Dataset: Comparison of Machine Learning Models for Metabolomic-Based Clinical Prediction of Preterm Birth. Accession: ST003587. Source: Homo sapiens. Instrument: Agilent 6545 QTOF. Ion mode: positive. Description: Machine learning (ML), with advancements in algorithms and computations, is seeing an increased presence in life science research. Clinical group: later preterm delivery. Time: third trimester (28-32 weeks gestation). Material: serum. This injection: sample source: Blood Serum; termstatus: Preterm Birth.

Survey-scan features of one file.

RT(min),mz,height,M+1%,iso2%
9.43,199.103,5.1e2,-,-
9.43,220.133,4.7e2,-,-
9.43,228.101,3.3e2,-,-
9.44,378.158,5.4e2,-,-
9.44,291.156,3.2e2,-,-
9.44,178.088,1.1e3,-,-
9.44,366.164,8.3e2,37,-
9.44,298.177,8.2e2,-,-
9.44,360.147,6.2e2,-,-
9.44,187.094,3.1e2,-,-
9.45,161.096,1.0e3,-,-
9.45,505.315,6.8e2,-,-
9.45,259.167,6.1e2,-,-
9.45,305.208,5.6e2,-,-
9.45,121.966,3.8e2,-,-
9.45,111.020,3.4e2,-,-
9.45,393.122,3.1e2,-,-
9.45,485.145,5.7e2,-,-
9.47,332.330,5.5e2,-,-
9.47,502.837,4.3e2,-,-
9.48,99.003,2.8e2,-,-
9.48,665.443,9.1e2,43,-
9.48,101.949,3.6e2,-,-
9.49,505.817,4.9e2,-,-
9.49,219.898,3.7e2,-,-
9.49,112.967,3.4e2,-,-
9.49,336.165,2.8e2,-,-
9.50,483.302,8.3e2,-,-
9.50,372.346,3.5e2,-,-
9.50,68.993,2.8e2,-,-
9.51,249.183,1.0e3,-,-
9.51,370.111,5.1e2,-,-
9.52,346.133,1.2e3,-,-
9.52,348.130,9.6e2,-,-
9.52,483.804,4.4e2,-,-
9.52,142.976,2.7e2,-,-
9.53,368.115,8.6e2,-,-
9.53,279.156,5.7e2,-,-
9.54,341.207,5.2e2,-,-
9.55,219.898,3.5e2,-,-
9.55,480.825,4.1e2,-,-
9.56,200.201,5.6e2,-,-
9.57,621.416,1.1e3,29,-
9.57,209.154,3.4e2,-,-
9.59,90.976,2.8e2,-,-
9.59,461.791,5.2e2,-,-
9.59,383.166,5.1e2,-,-
9.60,544.338,6.6e2,-,-
9.60,291.647,3.9e2,-,-
9.60,219.897,2.6e2,-,-
9.61,128.951,3.0e2,-,-
9.61,458.811,5.5e2,-,-
9.61,112.966,3.5e2,-,-
9.61,622.389,3.0e2,-,-
9.61,566.320,2.8e2,-,-
9.62,250.178,5.3e2,-,-
9.62,100.076,2.8e2,-,-
9.64,284.331,1.1e3,-,-
9.64,92.503,4.2e2,-,-
9.64,98.961,3.7e2,-,-
9.64,526.295,4.0e2,-,-
9.65,258.623,4.7e2,-,-
9.65,600.376,3.8e2,-,-
9.65,500.273,5.8e2,-,-
9.65,439.778,5.2e2,-,-
9.65,179.106,4.2e2,-,-
9.65,367.172,3.3e2,-,-
9.66,291.231,5.6e2,-,-
9.66,311.145,2.6e2,-,-
9.66,577.391,1.1e3,-,-
9.66,69.993,4.2e2,-,-
9.66,453.245,3.9e2,-,-
9.67,439.276,1.2e3,-,-
9.67,525.302,6.0e2,-,-
9.67,436.799,4.4e2,-,-
9.67,92.006,3.3e2,-,-
9.67,524.273,3.3e2,-,-
9.68,502.291,1.1e3,-,-
9.69,578.362,5.1e2,-,-
9.70,575.884,2.7e2,-,-
9.71,414.326,2.7e2,-,-
9.71,200.201,5.6e2,-,-
9.71,578.864,2.9e2,-,-
9.72,287.131,7.2e2,-,-
9.72,578.393,3.7e2,-,-
9.72,319.223,2.9e2,-,-
9.72,568.337,6.8e2,-,-
9.73,539.312,9.1e2,44,-
9.73,287.633,6.0e2,-,-
9.73,610.307,6.0e2,-,-
9.73,627.297,5.0e2,-,-
9.73,621.280,3.1e2,-,-
9.74,604.291,8.2e2,-,-
9.74,551.313,3.1e2,-,-
9.74,288.633,1.2e3,36,-
9.74,289.632,5.3e2,-,-
9.75,453.245,6.9e2,-,-
9.75,299.218,5.2e2,-,-
9.75,92.503,3.1e2,-,-
9.76,291.192,3.6e2,-,-
9.77,414.786,4.1e2,-,-
9.77,311.145,2.8e2,-,-
9.78,219.195,5.9e2,-,-
9.79,326.377,1.2e3,-,-
9.79,236.221,3.7e2,-,-
9.79,141.958,3.6e2,-,-
9.79,325.176,2.9e2,-,-
9.80,417.263,1.1e3,51,-
9.80,307.166,7.0e2,-,-
9.80,327.213,3.2e2,-,-
9.80,92.006,2.9e2,-,-
9.80,811.536,2.8e2,-,-
9.80,553.871,3.8e2,-,-
9.80,101.949,3.6e2,-,-
9.81,556.851,3.8e2,-,-
9.81,314.341,3.7e2,-,-
9.81,411.270,3.3e2,-,-
9.81,454.291,3.0e2,-,-
9.81,533.365,9.4e2,33,-
9.82,377.171,3.4e2,-,-
9.82,347.161,1.1e3,-,-
9.82,767.510,5.3e2,-,-
9.83,249.182,3.6e2,-,-
9.83,92.503,3.6e2,-,-
9.83,98.962,3.1e2,-,-
9.84,395.250,8.5e2,-,-
9.84,279.195,5.0e2,-,-
9.84,391.163,2.8e2,-,-
9.85,534.337,8.9e2,51,-
9.86,556.349,6.2e2,-,-
9.86,531.858,4.6e2,-,-
9.86,395.752,3.8e2,-,-
9.86,263.198,4.7e2,-,-
9.87,112.967,3.0e2,-,-
9.88,737.499,3.8e2,-,-
9.88,319.223,3.0e2,-,-
9.89,90.948,2.9e2,-,-
9.90,69.993,3.9e2,-,-
9.91,267.647,8.9e2,-,-
9.91,92.005,3.7e2,-,-
9.92,518.321,1.2e3,25,-
9.92,116.971,3.3e2,-,-
9.94,512.323,1.1e3,52,-
9.94,373.236,2.7e2,-,-
9.95,723.484,7.7e2,-,-
9.95,117.959,6.9e2,-,-
9.95,509.845,5.7e2,-,-
9.96,274.180,7.0e2,-,-
9.96,489.338,6.3e2,-,-
9.96,315.195,4.3e2,-,-
9.96,165.054,3.6e2,-,-
9.96,221.117,2.9e2,-,-
9.97,249.184,1.1e3,-,-
9.97,206.101,9.8e2,-,-
9.97,161.096,7.4e2,-,-
9.97,400.125,3.2e2,-,-
9.97,328.179,6.7e2,-,-
9.97,370.257,6.5e2,-,-
9.97,332.221,6.5e2,-,-
9.97,408.121,3.2e2,-,-
9.98,100.076,3.0e2,-,-
9.98,183.086,3.3e2,-,-
10.00,629.397,3.1e2,-,-
10.01,490.812,6.1e2,-,-
10.01,488.334,3.8e2,-,-
10.01,311.145,2.9e2,-,-
10.02,269.208,3.6e2,-,-
10.03,487.832,6.6e2,-,-
10.03,246.623,5.2e2,-,-
10.03,539.318,3.3e2,-,-
10.03,90.976,3.1e2,-,-
10.03,247.167,2.9e2,-,-
10.03,476.273,1.0e3,-,-
10.03,305.209,3.1e2,-,-
10.03,395.249,2.5e2,-,-
10.03,629.897,2.4e2,-,-
10.04,111.020,5.0e2,-,-
10.04,101.949,3.1e2,-,-
10.04,495.291,3.0e2,-,-
10.05,327.192,5.4e2,-,-
10.05,141.958,2.8e2,-,-
10.06,679.458,1.0e3,-,-
10.06,429.143,6.2e2,-,-
10.06,607.383,4.3e2,-,-
10.06,101.071,3.2e2,-,-
10.07,465.819,6.7e2,-,-
10.07,468.799,6.6e2,-,-
10.07,680.462,3.7e2,-,-
10.07,120.980,2.7e2,-,-
10.07,92.948,2.6e2,-,-
10.08,607.886,3.1e2,-,-
10.09,437.193,3.5e2,-,-
10.10,468.297,1.2e3,-,-
10.11,204.139,3.6e2,-,-
10.11,92.005,2.7e2,-,-
10.11,112.967,2.6e2,-,-
10.13,467.260,4.0e2,-,-
10.13,586.306,4.7e2,-,-
10.14,515.313,5.2e2,-,-
10.14,140.068,1.2e3,-,-
